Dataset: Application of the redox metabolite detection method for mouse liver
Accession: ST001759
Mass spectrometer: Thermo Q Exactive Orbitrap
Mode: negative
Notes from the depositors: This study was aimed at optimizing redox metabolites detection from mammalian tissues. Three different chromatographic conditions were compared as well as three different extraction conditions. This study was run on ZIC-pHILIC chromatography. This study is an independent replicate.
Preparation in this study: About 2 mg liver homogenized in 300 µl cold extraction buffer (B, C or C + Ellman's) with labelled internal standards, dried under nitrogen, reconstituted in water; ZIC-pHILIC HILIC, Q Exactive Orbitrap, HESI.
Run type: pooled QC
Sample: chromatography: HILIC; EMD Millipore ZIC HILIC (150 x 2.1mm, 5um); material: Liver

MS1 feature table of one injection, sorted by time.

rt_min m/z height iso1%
4.02 260.970 4.8e5 -
4.02 282.253 3.6e5 -
4.02 87.996 3.5e5 -
4.02 483.902 2.6e5 -
4.04 262.978 2.0e5 -
4.04 278.985 1.0e5 -
4.05 495.896 2.5e5 -
4.05 234.986 1.5e5 -
4.07 262.990 2.4e5 -
4.10 100.986 2.5e5 -
4.10 249.151 1.1e5 -
4.12 229.980 4.4e5 -
4.12 230.002 4.4e5 -
4.12 307.011 4.2e5 -
4.12 531.947 2.2e5 41
4.12 814.926 2.0e5 -
4.12 116.929 1.9e5 -
4.12 343.970 1.5e5 -
4.12 721.163 1.1e5 -
4.12 363.576 7.9e4 -
4.14 689.160 8.5e4 -
4.14 283.265 5.5e5 -
4.14 171.103 2.6e5 -
4.14 661.125 2.2e5 41
4.14 129.020 2.1e5 -
4.14 237.126 1.4e5 -
4.14 414.099 1.3e5 -
4.17 89.025 4.0e5 -
4.17 117.020 2.2e5 -
4.17 95.981 1.7e5 -
4.17 150.003 1.1e5 -
4.17 155.109 8.9e4 -
4.17 200.014 6.9e4 -
4.17 327.182 6.7e4 -
4.17 257.875 6.1e4 -
4.17 394.761 5.9e4 -
4.17 224.085 5.4e4 -
4.19 76.970 2.7e5 -
4.19 87.046 1.8e5 -
4.19 185.112 1.8e5 -
4.19 235.171 1.5e5 -
4.19 228.205 1.2e5 -
4.19 116.935 8.6e4 -
4.19 496.888 7.7e4 -
4.19 322.989 6.0e4 -
4.19 249.064 5.1e4 -
4.19 239.203 5.0e4 -
4.19 345.089 4.7e4 -
4.19 305.213 4.3e4 -
4.19 472.944 4.1e4 -
4.22 218.105 5.1e5 -
4.22 121.030 4.5e5 -
4.22 165.020 4.3e5 -
4.22 93.035 1.8e5 -
4.22 165.042 1.7e5 -
4.22 417.953 1.1e5 -
4.22 286.921 1.1e5 -
4.22 372.960 9.7e4 -
4.22 297.049 8.2e4 -
4.22 239.061 7.9e4 -
4.22 820.578 7.4e4 -
4.22 432.923 5.6e4 -
4.22 367.360 4.7e4 -
4.22 280.238 4.5e4 -
4.24 257.959 2.9e5 -
4.24 394.919 2.7e5 -
4.24 395.032 2.1e5 -
4.24 258.016 1.9e5 -
4.24 395.998 1.6e5 -
4.24 105.936 1.2e5 -
4.24 257.942 9.7e4 -
4.24 258.023 9.1e4 -
4.24 306.973 8.3e4 -
4.24 131.073 6.7e4 -
4.24 283.259 5.0e4 -
4.24 239.142 4.7e4 -
4.27 395.014 4.2e5 -
4.27 258.008 3.8e5 -
4.27 297.156 2.2e5 19
4.27 276.991 2.1e5 -
4.27 255.230 2.1e5 -
4.27 661.129 1.6e5 -
4.27 350.971 1.3e5 -
4.27 230.985 1.2e5 -
4.27 281.246 1.2e5 -
4.27 274.983 1.2e5 -
4.27 96.961 1.1e5 -
4.27 286.920 1.0e5 -
4.27 417.955 9.9e4 -
4.27 312.177 9.9e4 -
4.27 244.976 9.3e4 -
4.27 71.014 8.0e4 -
4.27 259.969 7.7e4 -
4.27 261.999 7.3e4 -
4.27 735.185 6.8e4 -
4.27 168.986 6.7e4 -
4.27 198.004 6.2e4 -
4.27 217.122 6.2e4 -
4.27 122.034 5.9e4 -
4.27 258.096 4.9e4 -
4.27 234.162 4.6e4 -
4.27 117.057 4.4e4 -
4.27 249.066 4.1e4 -
4.27 432.923 3.8e4 -
4.27 693.135 3.8e4 -
4.27 173.084 3.8e4 -
4.27 226.012 3.7e4 -
4.27 91.041 3.5e4 -
4.29 395.007 2.6e5 -
4.29 304.981 7.4e4 -
4.29 793.949 2.0e5 -
4.29 258.003 1.9e5 -
4.29 184.962 1.7e5 -
4.29 506.952 1.5e5 19
4.29 584.982 1.5e5 21
4.29 233.984 1.3e5 -
4.29 352.975 1.3e5 -
4.29 185.155 1.3e5 -
4.29 456.942 1.2e5 25
4.29 284.268 1.1e5 -
4.29 242.223 7.9e4 -
4.29 335.020 7.1e4 -
4.29 280.237 6.9e4 -
4.29 185.082 6.1e4 -
4.29 305.973 5.6e4 -
4.29 99.046 5.4e4 -
4.29 127.078 5.3e4 -
4.29 266.153 5.2e4 -
4.29 262.991 5.2e4 -
4.29 846.601 5.0e4 -
4.29 194.084 4.9e4 -
4.29 418.946 4.8e4 -
4.29 189.006 4.5e4 -
4.29 371.070 4.0e4 -
4.29 223.137 3.7e4 -
4.31 459.328 6.2e4 -
4.32 218.105 4.8e5 -
4.32 115.077 4.5e5 -
4.32 153.994 2.5e5 -
4.32 117.020 2.3e5 -
4.32 254.700 9.5e4 -
4.32 250.145 8.5e4 -
4.32 155.072 5.2e4 -
4.32 367.361 4.5e4 -
4.32 722.170 3.6e4 -
4.34 157.087 1.5e5 -
4.34 110.977 1.2e5 -
4.34 814.929 7.6e4 -
4.34 259.970 4.9e4 -
4.37 170.996 1.1e5 -
4.37 179.989 1.0e5 -
4.37 137.036 7.2e4 -
4.37 395.942 6.0e4 -
4.37 220.149 5.6e4 -
4.37 180.990 4.2e4 -
4.37 163.113 4.0e4 -
4.39 260.995 4.1e5 -
4.39 426.939 3.7e5 17
4.39 492.935 2.5e5 -
4.39 398.971 8.8e4 -
4.39 321.987 8.5e4 -
4.39 395.949 7.4e4 -
4.39 277.997 4.8e4 -
4.39 395.177 3.6e4 -
4.39 219.108 5.8e4 -
4.39 92.022 4.3e4 -
4.39 258.004 4.2e4 -
4.39 821.579 3.8e4 -
4.42 394.924 2.1e5 -
4.42 153.993 1.7e5 -
4.42 395.017 1.2e5 -
4.42 394.910 1.2e5 -
4.42 258.009 1.0e5 -
4.42 395.026 9.5e4 -
4.42 257.953 9.3e4 -
4.42 394.900 8.2e4 -
4.42 395.041 8.1e4 -
4.42 394.886 7.0e4 -
4.42 258.021 6.3e4 -
4.42 127.040 4.4e4 -
4.42 107.050 4.3e4 -
4.42 259.963 3.7e4 -
4.42 140.978 3.6e4 -
4.44 96.978 1.3e5 -
4.44 121.041 7.9e4 -
4.44 819.566 5.2e4 -
4.44 84.991 4.8e4 -
4.44 111.046 4.3e4 -
4.44 88.041 3.7e4 -
4.47 257.993 1.4e5 -
4.47 107.934 6.1e4 -
4.47 163.062 5.1e4 -
4.47 123.999 3.9e4 -
4.47 344.037 3.6e4 -
4.49 267.233 1.1e5 -
4.49 130.932 6.4e4 -
4.49 794.940 3.8e4 -
4.52 76.970 3.0e5 -
4.52 116.929 2.5e5 -
4.52 95.980 1.8e5 -
